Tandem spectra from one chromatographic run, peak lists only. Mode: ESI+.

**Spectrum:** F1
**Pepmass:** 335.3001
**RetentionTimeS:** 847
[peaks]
86.9548/126
109.9692/143
133.9700/126
141.1303/133
169.8770/196
199.8728/182
218.8820/182
219.8795/367
220.8863/241
228.8787/199
230.8710/273
230.8886/238
230.9042/147
237.8782/164
251.9156/175
265.8973/140
286.8853/814
288.8757/1000
289.8810/238
290.8749/196
294.9289/126
306.8725/143
END

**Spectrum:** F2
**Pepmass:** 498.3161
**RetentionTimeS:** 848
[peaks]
88.0373/48
172.0268/70
191.0240/41
191.0642/41
260.0462/115
282.8927/41
309.8052/41
313.2733/1000
313.3078/101
314.2783/409
319.8001/44
334.8086/56
338.7766/46
369.8315/41
370.0111/41
380.7953/41
393.2569/50
393.7336/49
399.7883/56
418.7396/67
436.7872/44
495.8292/50
END

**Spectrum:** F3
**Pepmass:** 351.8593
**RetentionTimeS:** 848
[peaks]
89.0586/209
103.0736/201
133.9701/213
167.8867/322
199.8728/134
208.9707/134
211.8913/234
217.8858/193
219.8867/176
220.8798/239
231.9026/138
247.1826/142
284.8880/151
286.8819/1000
288.8770/193
289.8909/260
290.8472/146
297.1440/146
300.9082/142
304.8966/138
306.9047/176
312.9765/138
END

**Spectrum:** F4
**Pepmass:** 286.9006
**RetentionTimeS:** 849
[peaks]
76.9299/224
140.0692/276
228.8909/252
228.9028/244
230.8897/236
233.9021/1000
235.9123/288
238.8737/296
240.8740/256
245.9517/224
246.9043/296
251.9104/776
252.9076/228
253.9000/512
256.8871/916
256.9104/368
261.8940/940
262.8923/464
263.8870/392
279.9039/564
280.9011/264
281.9049/412
END

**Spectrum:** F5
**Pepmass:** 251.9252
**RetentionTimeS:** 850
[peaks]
81.0475/224
91.0619/288
107.9686/440
113.9473/232
115.9636/1000
117.9793/224
129.8883/240
133.9702/408
137.9639/312
143.0848/232
164.8980/232
169.0838/240
170.9421/296
176.0636/240
184.0330/248
193.0796/272
196.9640/232
199.0858/240
225.8973/232
235.2388/232
241.9780/280
245.8774/416
END

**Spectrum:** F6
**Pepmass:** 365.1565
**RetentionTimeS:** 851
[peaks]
137.1004/526
139.9779/579
141.0703/491
161.9703/526
164.8980/544
192.9286/526
207.0059/509
209.8746/491
217.8733/649
217.9546/579
228.8936/526
235.8897/491
262.0942/579
262.1173/667
262.8977/1000
285.2095/561
307.8064/491
310.9325/579
320.8303/509
327.9574/561
330.8504/790
341.8548/614
END

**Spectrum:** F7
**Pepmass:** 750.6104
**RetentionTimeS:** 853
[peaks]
140.0676/1000
163.1316/322
184.0808/322
187.0670/433
192.9712/322
278.9900/322
318.3071/333
354.2001/389
368.9665/367
427.8667/345
451.9698/345
457.7683/367
462.0689/333
494.8254/345
517.9769/322
539.6536/322
668.0284/345
670.6954/356
684.7936/400
695.8693/345
711.8516/333
747.5107/367
END

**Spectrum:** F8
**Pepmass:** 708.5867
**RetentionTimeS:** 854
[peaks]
152.0809/256
162.0731/1000
176.1530/264
180.0872/545
192.0854/281
199.0426/256
222.1602/256
222.8681/281
247.9847/281
255.8225/256
279.0514/306
319.2200/264
340.8112/264
365.6776/256
404.7603/314
410.8857/339
433.9922/372
517.2803/264
541.7182/256
615.9212/256
636.0592/273
691.5384/264
END

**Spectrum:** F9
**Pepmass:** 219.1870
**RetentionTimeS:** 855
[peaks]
94.8996/491
103.0534/698
107.0511/698
108.0529/547
110.0720/359
116.9672/547
117.0765/378
135.9699/472
136.9606/415
145.0637/472
153.9348/849
158.9743/434
159.0785/1000
161.0987/623
162.9147/642
163.0358/566
165.9928/415
167.0239/472
167.0674/509
179.9832/547
191.0599/491
214.9771/509
END

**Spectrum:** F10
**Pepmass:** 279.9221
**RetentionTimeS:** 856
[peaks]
80.0254/133
95.0204/122
149.0215/1000
150.0310/174
161.0948/122
173.0521/196
173.0682/126
174.0100/122
182.0221/107
201.0442/274
219.0564/778
219.0709/207
220.0536/159
226.8923/111
233.0650/137
234.9713/130
235.8840/156
252.9025/174
253.8873/311
254.8893/189
256.8926/215
278.0626/111
END

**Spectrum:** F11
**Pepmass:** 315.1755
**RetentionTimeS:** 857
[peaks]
82.0719/242
95.9499/326
115.9607/318
133.9692/250
151.9639/227
169.9448/258
171.9764/235
176.0068/280
209.8755/439
228.8843/227
233.8931/417
239.8810/364
251.9065/1000
251.9181/394
256.9181/227
269.8635/333
269.8789/341
274.9355/553
276.9482/273
279.1971/227
279.2286/485
290.9464/235
END

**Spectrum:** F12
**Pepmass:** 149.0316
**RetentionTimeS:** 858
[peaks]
111.0345/100
116.9735/104
116.9814/154
118.9691/116
120.9643/93
121.0290/1000
121.0385/344
121.0619/216
121.8617/46
122.0322/255
122.9236/50
123.8844/81
123.9647/344
125.9306/46
132.1029/89
134.1056/58
135.9610/104
END

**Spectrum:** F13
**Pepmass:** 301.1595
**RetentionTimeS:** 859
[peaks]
89.0589/301
96.0559/350
113.0633/340
116.9672/301
117.9328/320
163.1121/301
189.8642/330
230.8911/651
235.8961/806
237.8924/398
240.8733/476
245.0770/786
246.9059/359
249.9170/311
251.9078/505
257.9177/320
261.8955/1000
262.8904/320
273.9008/515
279.9142/515
296.9138/456
301.1639/826
END

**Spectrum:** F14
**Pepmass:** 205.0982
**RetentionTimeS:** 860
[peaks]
113.9554/47
114.9495/43
121.0298/71
132.9611/41
133.9758/207
134.9756/78
135.9699/55
135.9824/51
149.0234/1000
149.0392/135
151.9777/74
151.9916/60
154.9888/48
168.9763/43
191.9942/44
200.9846/41
END

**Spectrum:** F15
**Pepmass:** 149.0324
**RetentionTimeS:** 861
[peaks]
93.0330/76
111.0437/40
121.0287/1000
121.0501/138
121.0520/113
122.0316/112
END

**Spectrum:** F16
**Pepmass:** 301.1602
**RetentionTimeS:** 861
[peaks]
90.9771/333
107.1050/410
110.0993/320
156.0961/461
203.9841/372
226.8946/372
232.8875/333
233.9001/359
234.9243/333
236.9041/410
245.0763/731
246.0815/320
253.9016/654
257.9128/359
267.9055/372
270.8401/333
278.8877/320
279.1025/410
279.9005/577
295.9156/385
297.9071/423
301.1590/1000
END

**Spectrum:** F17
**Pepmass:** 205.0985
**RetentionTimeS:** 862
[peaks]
75.9258/44
105.9784/41
106.9830/42
116.9440/41
117.0649/41
118.9666/80
121.0323/57
133.9737/52
135.9574/46
138.9799/49
143.1599/42
149.0232/1000
150.0265/160
151.9583/41
155.0135/52
163.1082/51
181.9766/45
199.9832/45
END

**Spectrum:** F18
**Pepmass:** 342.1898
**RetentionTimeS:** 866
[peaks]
116.9589/185
116.9705/159
129.0696/174
149.0324/154
158.9711/154
179.0868/169
195.1741/149
199.9832/195
202.0255/149
203.8748/210
211.1295/159
218.8550/185
228.8924/195
238.8777/231
251.2352/154
254.8782/154
263.0458/215
297.8965/200
301.1371/1000
301.1516/461
302.1430/461
316.9048/179
END

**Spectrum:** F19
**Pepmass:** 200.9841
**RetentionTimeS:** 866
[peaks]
96.9372/249
96.9748/117
104.9471/122
114.9659/141
114.9824/160
115.0513/108
132.9629/249
132.9716/221
132.9796/305
133.9740/1000
135.9896/230
137.9837/122
138.9583/103
140.9485/122
148.9633/141
150.9917/117
155.9967/108
171.0802/127
177.9526/230
179.9790/484
183.9977/122
191.9730/113
END

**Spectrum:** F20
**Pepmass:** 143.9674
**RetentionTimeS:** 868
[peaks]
76.9363/215
101.9499/169
116.9693/754
117.0086/131
118.9707/185
118.9975/223
121.9642/1000
121.9766/261
127.0290/231
131.0230/108
134.9633/261
137.9549/146
137.9729/177
138.8212/215
END

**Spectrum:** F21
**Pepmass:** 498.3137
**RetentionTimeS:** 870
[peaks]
88.0397/83
98.9824/88
106.0519/56
155.0105/137
260.0545/84
313.2729/1000
313.3122/65
313.3275/50
314.2747/117
326.2683/65
393.2406/295
394.2448/64
END

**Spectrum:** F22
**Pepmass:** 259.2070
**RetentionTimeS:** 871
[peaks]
85.9414/201
92.9546/201
115.9625/305
148.9609/305
171.0742/189
172.9857/189
208.2500/207
210.8849/281
210.9449/183
212.1004/183
217.9863/195
223.8885/183
228.8928/774
233.8989/841
234.9079/183
235.8957/1000
236.8943/305
246.9024/384
251.9092/841
253.9039/567
254.9016/250
256.8882/585
END

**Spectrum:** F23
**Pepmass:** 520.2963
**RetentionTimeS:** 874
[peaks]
147.0785/181
167.0338/192
184.0679/785
184.0808/373
189.9962/283
206.1192/175
207.9971/616
250.1154/169
270.3138/294
279.8011/209
313.2799/350
330.2569/198
337.2752/283
366.9990/175
415.2260/226
433.2346/1000
436.7360/175
468.8062/192
474.1752/350
476.1533/232
484.7668/186
495.8336/198
END

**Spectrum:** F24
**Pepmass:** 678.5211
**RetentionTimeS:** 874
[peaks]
89.0622/535
118.0911/545
121.0620/333
133.0794/485
146.9764/374
156.0425/313
177.1115/656
184.0716/1000
191.1086/333
207.0125/323
251.1115/364
278.9082/344
285.9157/313
291.2467/344
413.2975/434
462.6845/333
495.2557/424
526.3864/384
638.1612/323
661.4451/566
661.4669/465
675.4319/323
END

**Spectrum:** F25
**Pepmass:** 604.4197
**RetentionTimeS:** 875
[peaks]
118.0879/584
140.0703/556
163.0769/239
177.1265/599
178.1191/225
184.0754/584
195.0351/282
205.0931/401
221.1711/225
224.1612/246
230.1367/331
259.1608/232
263.1555/1000
263.1592/747
280.9059/275
284.0576/239
372.3676/232
383.0570/253
441.3132/225
457.2968/232
528.7808/225
602.4216/268
END

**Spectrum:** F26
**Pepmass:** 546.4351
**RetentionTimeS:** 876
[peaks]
89.0588/145
121.0637/96
133.0901/145
166.0945/86
177.1215/128
247.2089/339
268.8836/88
291.2321/275
292.2283/182
315.1588/98
335.2573/140
403.2276/457
423.1982/98
477.0590/118
485.3666/103
505.6993/145
516.0959/120
529.3679/1000
529.4373/118
530.3763/290
530.4010/120
531.3764/106
END

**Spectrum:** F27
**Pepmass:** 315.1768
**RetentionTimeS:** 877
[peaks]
95.0488/492
97.0984/794
114.9676/492
115.9661/524
118.0858/444
128.9461/556
132.9576/460
135.1198/476
158.0261/444
187.1947/524
189.1098/556
193.0967/540
213.1317/492
218.8663/492
220.9116/476
236.0331/508
249.8710/476
255.2144/619
269.8742/714
276.9202/540
279.2317/1000
313.3653/825
END

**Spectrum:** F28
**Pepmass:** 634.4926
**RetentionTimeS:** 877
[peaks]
84.0432/453
111.1168/500
133.1059/485
140.0648/469
149.0231/453
166.0914/469
218.1513/547
246.1127/485
247.2069/891
250.1881/469
255.1960/485
272.8517/625
296.2132/500
315.1740/563
343.2176/469
491.3703/1000
495.0127/531
505.1490/469
533.6746/563
596.0324/485
617.4283/782
618.4271/922
END

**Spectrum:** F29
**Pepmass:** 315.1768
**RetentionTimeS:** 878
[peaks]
89.0586/517
118.9624/552
148.9596/517
171.1023/483
187.0545/483
203.0080/655
224.8884/500
228.8890/483
235.9187/948
247.9027/517
251.9126/862
253.9211/569
267.8930/483
269.9264/483
270.8768/965
275.9250/483
279.2355/500
283.1399/586
283.8874/483
312.3594/569
313.2178/827
313.2745/1000
END

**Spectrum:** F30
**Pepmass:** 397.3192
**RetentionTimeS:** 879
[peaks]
135.9699/243
154.0772/140
162.9049/136
194.1191/153
236.9182/153
239.1265/136
245.8990/140
250.0646/149
253.0510/149
267.0418/140
296.3034/217
313.8221/153
331.8383/196
334.8361/200
336.8269/149
338.1796/136
339.3207/162
351.8376/1000
352.8215/157
352.8358/136
354.8170/140
395.4305/136
END
